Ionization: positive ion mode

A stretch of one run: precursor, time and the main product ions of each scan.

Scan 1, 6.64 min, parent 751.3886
≤ 10 % at m/z 311.295, 749.500, 732.686, 89.060, 144.077, 177.111, 749.430, 748.829, 749.229, 133.086, 277.216, 749.029, 722.408, 732.940, 188.102, 146.094, 221.121, 722.603, 733.438, 124.082, 721.424, 748.240, 749.635, 748.627, 337.162, 351.189, 732.444, 722.184, 740.425, 723.728, 117.959, 566.324.
> 70 % at m/z 751.388.

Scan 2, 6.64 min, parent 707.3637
≤ 10 % at m/z 705.478, 705.196, 311.297, 704.798, 89.060, 133.086, 177.112, 705.409, 587.411, 144.076, 166.089, 704.998, 704.595, 705.605, 312.296, 696.187, 678.375, 695.976, 695.784, 102.070, 337.162, 221.143, 188.100, 705.813, 704.471, 146.090, 325.205, 678.567, 450.328, 683.388, 243.122, 134.088, 164.923, 339.165, 704.735.
> 70 % at m/z 707.363.

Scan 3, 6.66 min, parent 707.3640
≤ 10 % at m/z 133.085, 704.992, 704.796, 89.060, 705.485, 705.199, 705.410, 166.090, 704.593, 312.298, 375.207, 144.077, 210.114, 705.806, 587.407, 221.139, 421.238, 678.580, 177.113, 704.473, 581.308, 588.390, 613.339, 703.925, 337.314.
10–30 % at m/z 311.294.
> 70 % at m/z 707.362.

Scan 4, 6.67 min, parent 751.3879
≤ 10 % at m/z 749.019, 749.435, 133.086, 89.060, 710.673, 277.218, 749.230, 749.511, 749.834, 710.415, 748.822, 254.143, 749.634, 722.400, 142.940, 177.111, 221.130, 173.131, 748.444, 304.838, 748.627, 748.515, 164.917, 714.397, 747.533, 188.101, 711.431, 144.074, 687.195, 748.927, 357.281, 740.230, 166.088, 279.222.
> 70 % at m/z 751.389.

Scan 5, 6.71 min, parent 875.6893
≤ 10 % at m/z 451.346.
10–30 % at m/z 468.355.
30–70 % at m/z 467.350, 450.344.
> 70 % at m/z 449.339.

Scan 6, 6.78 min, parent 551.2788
≤ 10 % at m/z 551.280, 203.181, 548.346, 133.087, 474.352, 133.103, 463.254, 119.089, 137.097, 201.161, 197.136, 547.841, 549.369, 177.111.
10–30 % at m/z 473.348, 144.933.
> 70 % at m/z 142.938.

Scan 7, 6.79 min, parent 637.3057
≤ 10 % at m/z 147.117, 469.118, 583.248, 394.091, 239.047, 338.026, 295.110.
10–30 % at m/z 526.183.
30–70 % at m/z 525.181, 393.087, 582.246, 337.024, 637.305.
> 70 % at m/z 581.243.

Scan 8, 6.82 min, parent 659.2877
≤ 10 % at m/z 177.111, 643.363, 146.093, 657.190, 133.086, 168.107, 657.707, 650.199, 650.032, 625.346, 635.534, 635.187, 166.088, 561.407, 625.544.
10–30 % at m/z 657.364, 657.535, 188.107.
30–70 % at m/z 657.432.
> 70 % at m/z 659.289.

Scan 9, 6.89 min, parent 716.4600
≤ 10 % at m/z 713.521, 210.115, 714.464, 124.080, 144.076, 713.925, 254.147, 312.299, 414.299, 102.066, 714.068, 687.185, 168.104, 201.161, 713.473, 635.005, 687.383.
10–30 % at m/z 713.594, 713.802, 713.999, 713.400, 133.085, 311.296, 166.091, 714.193, 89.060, 714.406, 177.109.
> 70 % at m/z 716.460.

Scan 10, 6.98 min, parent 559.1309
≤ 10 % at m/z 557.459, 557.388, 357.068, 301.210, 173.038, 223.067, 161.134, 337.230, 89.059, 287.006, 210.118, 556.424, 225.063, 283.046, 291.181, 300.055, 481.257, 207.031, 133.103, 133.084, 177.108, 333.199, 375.206, 557.251, 281.050, 356.073, 187.146, 199.114, 102.067, 227.033, 145.089.
> 70 % at m/z 559.132.

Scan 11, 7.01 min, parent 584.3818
≤ 10 % at m/z 558.016, 177.111, 133.084, 164.919, 582.344, 408.142, 581.445, 142.939, 299.136, 102.068, 331.170, 362.147, 581.323, 123.039, 311.293, 232.127, 455.981.
> 70 % at m/z 584.380.

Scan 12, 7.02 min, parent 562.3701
≤ 10 % at m/z 559.131, 560.125, 559.411, 89.059, 133.087, 377.219, 559.269, 164.007, 281.170, 339.252, 560.271, 560.410, 124.079, 560.317, 560.378.
> 70 % at m/z 562.369.
